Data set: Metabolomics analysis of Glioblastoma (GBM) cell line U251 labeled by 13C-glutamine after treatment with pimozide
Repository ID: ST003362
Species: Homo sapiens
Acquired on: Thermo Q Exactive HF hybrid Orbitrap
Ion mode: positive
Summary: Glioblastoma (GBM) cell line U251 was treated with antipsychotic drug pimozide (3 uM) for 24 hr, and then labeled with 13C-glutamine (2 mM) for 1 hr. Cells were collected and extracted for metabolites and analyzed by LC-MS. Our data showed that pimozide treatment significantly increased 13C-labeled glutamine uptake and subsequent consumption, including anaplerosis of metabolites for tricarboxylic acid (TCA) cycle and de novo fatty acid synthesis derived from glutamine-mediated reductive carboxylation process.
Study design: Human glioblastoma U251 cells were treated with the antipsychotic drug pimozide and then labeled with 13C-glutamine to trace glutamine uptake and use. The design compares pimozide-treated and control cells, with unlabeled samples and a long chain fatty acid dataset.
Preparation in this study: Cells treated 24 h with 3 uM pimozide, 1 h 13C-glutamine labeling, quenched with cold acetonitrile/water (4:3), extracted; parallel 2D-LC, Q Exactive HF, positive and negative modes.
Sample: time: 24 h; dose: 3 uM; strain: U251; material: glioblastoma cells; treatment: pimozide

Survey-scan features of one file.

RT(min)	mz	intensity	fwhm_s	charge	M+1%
7.16	197.079	1.8e5	6	-	-
7.17	265.111	1.8e5	6	-	-
7.18	383.115	4.0e5	2	-	-
7.18	198.097	2.1e5	3	-	-
7.19	313.162	2.0e5	8	-	-
7.19	147.168	1.8e5	6	-	-
7.19	140.068	3.5e5	19	-	-
7.19	226.037	3.3e5	3	-	-
7.19	253.104	1.8e5	5	-	-
7.19	515.006	2.2e5	5	-	-
7.21	365.104	2.6e5	4	-	-
7.23	192.987	3.5e5	5	-	-
7.23	236.951	3.4e5	4	-	-
7.23	214.969	7.2e5	6	-	-
7.23	64.016	1.2e6	3	-	-
7.23	367.990	4.2e5	3	-	-
7.23	396.022	2.0e5	2	-	-
7.24	449.993	3.5e5	2	-	-
7.24	517.981	2.1e5	2	-	-
7.24	531.997	2.0e5	2	-	-
7.24	285.988	9.3e5	3	-	-
7.24	382.006	5.1e5	3	-	-
7.24	464.009	2.7e5	2	-	-
7.24	435.977	2.1e5	1	-	-
7.24	513.986	2.5e5	6	-	-
7.24	218.001	7.0e5	3	-	-
7.25	232.016	1.3e6	3	-	-
7.25	519.004	5.6e5	6	-	-
7.25	533.020	4.1e5	5	-	-
7.25	277.038	2.6e5	2	-	-
7.25	403.194	2.6e5	7	-	-
7.25	419.190	1.8e5	3	-	-
7.25	451.016	1.1e6	5	-	-
7.25	165.987	7.8e5	3	-	-
7.25	314.019	6.9e5	3	-	-
7.25	414.033	2.0e5	2	-	-
7.25	496.038	1.9e5	1	-	-
7.25	267.120	2.5e5	19	-	-
7.25	132.102	2.5e5	64	-	-
7.25	297.012	2.2e5	3	-	-
7.26	346.046	8.3e5	3	-	-
7.26	431.983	4.0e5	5	-	-
7.26	341.030	3.9e5	2	-	-
7.26	428.049	3.3e5	2	-	-
7.26	283.114	2.7e5	8	-	-
7.26	362.094	2.2e5	5	-	-
7.26	217.016	1.4e6	4	-	-
7.26	324.065	1.0e6	2	-	-
7.26	176.040	7.4e5	4	-	-
7.26	319.048	4.7e5	2	-	-
7.26	348.078	3.3e5	6	-	-
7.26	279.043	2.4e5	3	-	-
7.26	387.064	1.9e5	2	-	-
7.26	218.019	5.6e5	4	-	-
7.26	378.011	4.6e5	5	-	-
7.26	367.078	2.7e5	2	-	-
7.26	368.081	2.2e5	2	-	-
7.26	133.060	1.0e6	3	-	-
7.26	84.044	1.0e6	3	-	-
7.26	386.050	2.3e5	2	-	-
7.26	367.005	2.1e5	3	-	-
7.26	384.986	1.8e5	4	-	-
7.27	196.037	1.3e6	3	-	-
7.27	207.998	9.6e5	3	-	-
7.27	361.058	6.9e5	2	1	13
7.27	369.085	6.2e5	2	1	37
7.27	391.068	5.0e5	2	-	-
7.27	271.115	4.7e5	37	-	-
7.27	483.044	4.6e5	3	-	-
7.27	302.984	4.5e5	4	-	-
7.27	199.045	3.5e5	3	-	-
7.27	180.014	2.7e5	3	-	-
7.27	392.070	2.5e5	2	-	-
7.27	265.028	2.2e5	3	-	-
7.27	546.014	2.2e5	3	-	-
7.27	375.141	2.1e5	30	-	-
7.27	211.008	2.1e5	2	-	-
7.27	410.039	1.4e6	3	1	10
7.27	344.093	1.3e6	2	1	10
7.27	234.997	1.3e6	3	-	-
7.27	170.032	9.8e5	3	-	-
7.27	102.055	9.6e5	3	-	-
7.27	562.109	6.1e5	2	-	-
7.27	584.091	5.9e5	2	-	-
7.27	492.043	5.3e5	3	-	-
7.27	567.125	4.7e5	2	-	-
7.27	349.980	4.4e5	4	-	-
7.27	606.073	4.2e5	2	-	-
7.27	339.076	3.0e5	2	-	-
7.27	154.074	2.9e5	3	-	-
7.27	560.028	2.9e5	3	-	-
7.27	86.051	2.9e5	3	-	-
7.27	557.090	2.7e5	2	-	-
7.27	364.068	2.6e5	2	-	-
7.27	460.014	2.3e5	3	-	-
7.27	104.061	2.2e5	2	-	-
7.27	478.026	4.4e5	3	-	-
7.27	134.063	4.4e5	3	-	-
7.27	589.107	4.0e5	2	-	-
7.27	285.003	3.9e5	4	-	-
7.27	296.065	3.9e5	5	-	-
7.27	579.069	3.8e5	2	-	-
7.27	347.103	3.1e5	2	-	-
7.27	357.151	2.7e5	5	-	-
7.27	413.049	2.6e5	2	-	-
7.27	447.161	2.6e5	5	-	-
7.27	601.056	2.1e5	2	-	-
7.27	320.255	2.0e5	2	-	-
7.27	179.030	1.9e5	2	-	-
7.27	363.996	8.9e5	4	-	-
7.27	497.059	5.9e5	3	-	-
7.27	173.052	5.0e5	2	-	-
7.27	157.048	4.8e5	3	-	-
7.27	373.124	4.3e5	7	-	-
7.27	299.019	4.2e5	4	-	-
7.27	316.999	4.0e5	4	-	-
7.27	465.032	3.9e5	5	-	-
7.27	611.087	3.3e5	2	-	-
7.27	405.021	3.2e5	3	-	-
7.27	499.971	1.8e5	3	-	-
7.27	311.982	1.8e5	3	-	-
7.27	540.127	1.8e5	1	-	-
7.27	174.055	1.8e5	1	-	-
7.28	354.997	9.4e5	4	-	-
7.28	361.125	6.4e5	30	1	21
7.28	229.980	5.6e5	3	-	-
7.28	565.045	4.3e5	3	-	-
7.28	422.984	2.5e5	5	-	-
7.28	586.989	2.3e5	4	-	-
7.28	445.999	4.5e5	5	-	-
7.28	285.130	2.5e5	15	-	-
7.28	297.967	2.2e5	3	-	-
7.28	383.027	7.9e5	5	-	-
7.29	437.000	8.8e5	5	-	-
7.29	504.988	3.2e5	6	-	-
7.29	419.164	2.5e5	7	-	-
7.29	218.186	6.0e5	23	-	-
7.29	435.161	3.3e5	6	1	31
7.29	601.005	2.2e5	5	-	-
7.29	528.002	2.0e5	5	-	-
7.29	345.151	4.5e5	7	-	-
7.29	341.156	2.5e5	13	-	-
7.29	359.167	2.2e5	7	-	-
7.29	323.972	2.0e5	5	-	-
7.30	329.156	4.4e5	37	-	-
7.30	431.165	2.2e5	6	-	-
7.30	405.975	1.9e5	5	-	-
7.30	64.016	8.9e5	7	-	-
7.30	391.960	1.8e5	5	-	-
7.30	284.972	2.1e5	8	-	-
7.30	336.250	1.9e5	6	-	-
7.30	540.948	4.5e5	5	1	9
7.30	324.927	3.0e5	7	-	-
7.30	568.978	2.8e5	5	-	-
7.30	444.928	2.7e5	6	-	-
7.30	622.948	2.6e5	4	-	-
7.30	433.004	2.5e5	6	-	-
7.30	636.964	2.0e5	5	-	-
7.30	608.934	2.0e5	4	-	-
7.31	554.962	4.4e5	6	1	10
7.31	500.992	4.1e5	5	1	9
7.31	420.946	2.8e5	8	-	-
7.32	458.944	7.3e5	6	-	-
7.32	406.930	2.9e5	7	-	-
7.32	526.932	2.6e5	6	-	-
7.34	664.114	1.5e6	3	-	-
7.34	686.094	9.7e5	3	-	-
7.34	708.077	5.9e5	3	-	-
7.34	342.029	3.0e5	3	-	-
7.35	328.014	2.6e5	3	-	-
7.35	332.561	8.1e5	3	2	26
7.35	260.026	9.6e5	3	-	-
7.35	665.117	3.8e5	3	1	29
7.35	687.097	2.6e5	3	1	24
7.36	195.002	7.6e5	3	-	-
7.36	173.021	6.2e5	3	-	-
7.36	98.984	5.9e5	3	-	-
7.36	216.984	5.1e5	3	-	-
7.36	238.966	2.4e5	3	-	-
7.39	388.022	1.0e6	3	1	13
7.39	410.003	5.5e5	3	1	15
7.39	431.985	2.9e5	3	-	-
7.39	304.065	2.0e5	3	-	-
7.39	382.014	2.0e5	3	-	-
7.39	360.032	1.9e5	3	-	-
7.41	74.060	2.3e5	83	-	-
7.41	253.008	2.7e5	3	-	-
7.42	274.042	1.0e6	4	1	8
7.42	296.024	8.2e5	4	-	-
7.42	310.039	7.3e5	3	-	-
7.42	378.026	3.3e5	3	-	-
7.42	367.137	1.9e5	3	-	-
7.42	125.000	1.8e5	5	-	-
7.43	244.011	5.0e5	3	-	-
7.43	146.981	2.6e5	4	-	-
7.43	168.963	2.3e5	4	-	-
7.43	217.046	1.9e5	2	-	-
7.43	181.018	5.8e5	3	-	-
7.43	286.006	2.4e5	3	-	-
7.43	197.995	2.0e5	3	-	-
